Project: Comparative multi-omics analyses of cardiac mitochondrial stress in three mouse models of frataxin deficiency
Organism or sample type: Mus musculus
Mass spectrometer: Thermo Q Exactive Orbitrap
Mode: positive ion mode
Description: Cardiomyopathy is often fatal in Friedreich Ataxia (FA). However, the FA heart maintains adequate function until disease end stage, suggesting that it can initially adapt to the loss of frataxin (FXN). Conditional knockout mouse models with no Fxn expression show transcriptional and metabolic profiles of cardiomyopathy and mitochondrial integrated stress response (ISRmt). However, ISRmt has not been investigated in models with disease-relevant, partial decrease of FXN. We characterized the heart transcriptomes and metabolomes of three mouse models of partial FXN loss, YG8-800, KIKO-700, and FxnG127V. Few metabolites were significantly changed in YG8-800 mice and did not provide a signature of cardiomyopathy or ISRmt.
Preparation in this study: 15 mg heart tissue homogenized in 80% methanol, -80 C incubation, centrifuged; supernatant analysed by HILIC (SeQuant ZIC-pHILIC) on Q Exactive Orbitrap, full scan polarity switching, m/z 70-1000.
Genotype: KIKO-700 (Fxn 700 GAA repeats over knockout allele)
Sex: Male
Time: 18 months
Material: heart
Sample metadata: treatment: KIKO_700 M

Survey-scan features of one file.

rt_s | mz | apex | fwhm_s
151 | 454.293 | 2.7e4 | 10
151 | 319.055 | 2.6e4 | 135
152 | 418.265 | 1.1e5 | 12
152 | 260.095 | 4.8e4 | 12
152 | 231.120 | 3.7e4 | 9
152 | 250.111 | 3.4e4 | 8
152 | 423.220 | 2.9e4 | 9
153 | 186.113 | 2.5e5 | 12
153 | 268.999 | 1.9e5 | 43
153 | 277.105 | 1.5e5 | 8
153 | 351.002 | 5.4e4 | 22
153 | 88.078 | 4.3e4 | 10
153 | 368.228 | 3.8e4 | 13
153 | 148.076 | 3.7e4 | 12
153 | 433.005 | 3.3e4 | 41
153 | 389.250 | 3.0e4 | 14
154 | 297.202 | 7.3e4 | 8
154 | 323.170 | 7.2e4 | 9
154 | 379.194 | 7.0e4 | 10
154 | 146.097 | 5.9e4 | 8
154 | 320.295 | 5.2e4 | 25
154 | 340.197 | 4.8e4 | 13
154 | 190.144 | 3.8e4 | 14
154 | 243.120 | 3.3e4 | 9
154 | 345.152 | 3.2e4 | 10
154 | 330.264 | 3.1e4 | 14
154 | 89.073 | 2.8e4 | 5
156 | 160.097 | 2.4e5 | 10
156 | 164.107 | 1.7e5 | 13
156 | 238.165 | 6.0e4 | 12
156 | 153.139 | 4.6e4 | 18
156 | 357.212 | 3.8e4 | 9
156 | 414.322 | 3.5e4 | 20
156 | 289.140 | 2.9e4 | 13
156 | 178.986 | 2.6e4 | 57
157 | 174.149 | 1.4e5 | 13
157 | 374.239 | 1.3e5 | 10
157 | 173.129 | 4.7e4 | 13
158 | 219.084 | 2.7e5 | 9
158 | 294.191 | 1.2e5 | 10
158 | 412.306 | 5.9e4 | 18
158 | 180.066 | 3.2e4 | 120
158 | 404.249 | 2.6e4 | 8
158 | 231.084 | 2.5e4 | 5
160 | 180.102 | 6.1e4 | 13
160 | 340.248 | 5.1e4 | 17
160 | 114.071 | 4.6e4 | 14
160 | 230.103 | 3.9e4 | 8
161 | 152.107 | 5.6e4 | 31
161 | 134.071 | 4.1e4 | 127
161 | 130.061 | 2.9e4 | 192
161 | 112.076 | 2.9e4 | 169
161 | 264.144 | 2.7e4 | 10
162 | 177.112 | 6.6e4 | 10
162 | 214.984 | 3.5e4 | 63
162 | 89.060 | 3.5e4 | 18
162 | 181.097 | 3.0e4 | 90
162 | 137.108 | 2.7e4 | 12
162 | 147.092 | 2.7e4 | 40
162 | 182.081 | 2.6e4 | 158
164 | 124.076 | 2.5e5 | 11
164 | 204.106 | 1.7e5 | 9
164 | 335.168 | 1.4e5 | 9
164 | 232.986 | 1.3e5 | 9
164 | 233.079 | 1.3e5 | 9
164 | 253.176 | 1.0e5 | 9
164 | 330.212 | 8.5e4 | 12
164 | 313.186 | 8.2e4 | 12
164 | 274.012 | 8.1e4 | 9
164 | 133.086 | 8.1e4 | 9
164 | 246.243 | 7.7e4 | 29
164 | 202.144 | 5.4e4 | 24
164 | 174.113 | 5.3e4 | 21
164 | 317.963 | 4.4e4 | 7
164 | 279.144 | 3.5e4 | 8
164 | 156.102 | 3.5e4 | 99
164 | 210.170 | 3.0e4 | 14
164 | 192.102 | 2.5e4 | 24
165 | 220.118 | 9.4e4 | 12
165 | 195.113 | 5.0e4 | 11
165 | 145.097 | 3.3e4 | 164
165 | 360.223 | 2.7e4 | 12
165 | 185.129 | 2.7e4 | 15
166 | 104.107 | 2.7e5 | 55
166 | 125.107 | 1.2e5 | 33
166 | 209.139 | 3.3e4 | 8
166 | 500.307 | 3.2e4 | 13
168 | 216.123 | 2.3e5 | 11
168 | 172.097 | 2.0e5 | 9
168 | 232.044 | 7.7e4 | 8
168 | 200.145 | 3.5e4 | 9
168 | 240.075 | 3.5e4 | 8
169 | 244.035 | 1.6e5 | 8
169 | 386.290 | 1.4e5 | 20
169 | 203.008 | 1.1e5 | 8
169 | 314.233 | 1.1e5 | 16
169 | 388.306 | 6.7e4 | 21
169 | 254.115 | 5.3e4 | 8
169 | 262.111 | 4.8e4 | 8
169 | 231.120 | 3.4e4 | 8
169 | 182.093 | 2.7e4 | 44
170 | 176.128 | 3.2e5 | 8
170 | 169.076 | 1.2e5 | 12
170 | 281.090 | 2.9e4 | 5
172 | 238.111 | 1.6e5 | 7
172 | 183.149 | 4.7e4 | 12
172 | 211.112 | 4.4e4 | 8
172 | 114.062 | 4.3e4 | 17
173 | 291.142 | 1.6e5 | 8
173 | 269.160 | 1.0e5 | 9
173 | 227.175 | 8.3e4 | 11
173 | 302.233 | 8.2e4 | 12
173 | 286.186 | 6.8e4 | 8
173 | 228.139 | 6.1e4 | 12
173 | 384.275 | 5.8e4 | 18
173 | 314.218 | 4.7e4 | 7
173 | 316.197 | 3.5e4 | 8
173 | 461.236 | 3.0e4 | 8
173 | 266.196 | 2.8e4 | 9
176 | 218.103 | 1.7e5 | 11
176 | 143.082 | 1.5e5 | 7
176 | 200.092 | 5.7e4 | 9
176 | 232.191 | 4.3e4 | 7
176 | 140.070 | 3.1e4 | 63
176 | 312.217 | 3.0e4 | 8
176 | 155.045 | 2.8e4 | 154
177 | 358.259 | 3.6e5 | 7
177 | 310.201 | 3.0e5 | 7
177 | 266.173 | 2.7e5 | 7
177 | 206.175 | 2.6e5 | 5
177 | 130.086 | 2.5e5 | 7
177 | 298.201 | 1.6e5 | 5
177 | 302.244 | 1.6e5 | 7
177 | 300.201 | 1.4e5 | 7
177 | 190.180 | 1.4e5 | 8
177 | 111.092 | 9.7e4 | 9
177 | 180.175 | 9.6e4 | 5
177 | 169.134 | 9.4e4 | 7
177 | 189.053 | 8.8e4 | 5
177 | 198.185 | 8.7e4 | 7
177 | 89.060 | 7.9e4 | 5
177 | 133.086 | 7.6e4 | 5
177 | 192.123 | 7.3e4 | 7
177 | 342.239 | 6.5e4 | 7
177 | 252.160 | 6.3e4 | 7
177 | 204.123 | 6.2e4 | 24
177 | 196.097 | 5.8e4 | 7
177 | 190.090 | 5.7e4 | 5
177 | 578.339 | 5.7e4 | 5
177 | 332.072 | 5.1e4 | 9
177 | 356.243 | 4.8e4 | 8
177 | 210.113 | 4.7e4 | 13
177 | 203.103 | 4.5e4 | 5
177 | 302.215 | 4.2e4 | 7
177 | 291.155 | 4.2e4 | 7
177 | 300.217 | 3.7e4 | 8
177 | 236.149 | 3.1e4 | 11
177 | 198.113 | 2.7e4 | 12
177 | 107.070 | 2.6e4 | 19
177 | 346.259 | 2.6e4 | 7
178 | 286.201 | 3.1e5 | 7
178 | 131.082 | 2.4e5 | 114
178 | 161.092 | 2.0e5 | 5
178 | 534.313 | 8.0e4 | 5
178 | 533.326 | 3.3e4 | 9
178 | 222.149 | 3.3e4 | 5
178 | 618.333 | 3.3e4 | 5
178 | 298.186 | 2.6e4 | 12
180 | 330.228 | 2.2e5 | 8
180 | 155.118 | 1.1e5 | 26
180 | 274.184 | 9.3e4 | 8
180 | 490.286 | 9.1e4 | 7
180 | 353.232 | 7.9e4 | 7
180 | 248.164 | 7.5e4 | 8
180 | 239.139 | 7.4e4 | 32
180 | 230.175 | 6.8e4 | 8
180 | 265.140 | 5.8e4 | 7
180 | 264.232 | 5.4e4 | 19
180 | 212.165 | 4.5e4 | 7
180 | 225.133 | 4.4e4 | 7
180 | 206.140 | 3.9e4 | 16
180 | 267.128 | 3.3e4 | 7
182 | 148.994 | 1.1e5 | 166
184 | 128.954 | 9.2e4 | 54
184 | 192.945 | 6.2e4 | 72
185 | 107.967 | 1.6e5 | 164
185 | 190.108 | 7.2e4 | 54
186 | 123.941 | 3.0e4 | 146
188 | 114.062 | 4.3e4 | 24
188 | 188.074 | 2.6e4 | 26
190 | 446.260 | 4.4e4 | 32
190 | 261.106 | 2.7e4 | 22
192 | 250.903 | 2.8e4 | 59
193 | 299.101 | 6.0e4 | 30
193 | 114.063 | 3.2e4 | 19
194 | 202.108 | 4.3e4 | 38
195 | 123.050 | 1.0e5 | 7
195 | 124.052 | 8.9e4 | 5
195 | 196.994 | 5.7e4 | 104
195 | 218.970 | 3.6e4 | 16
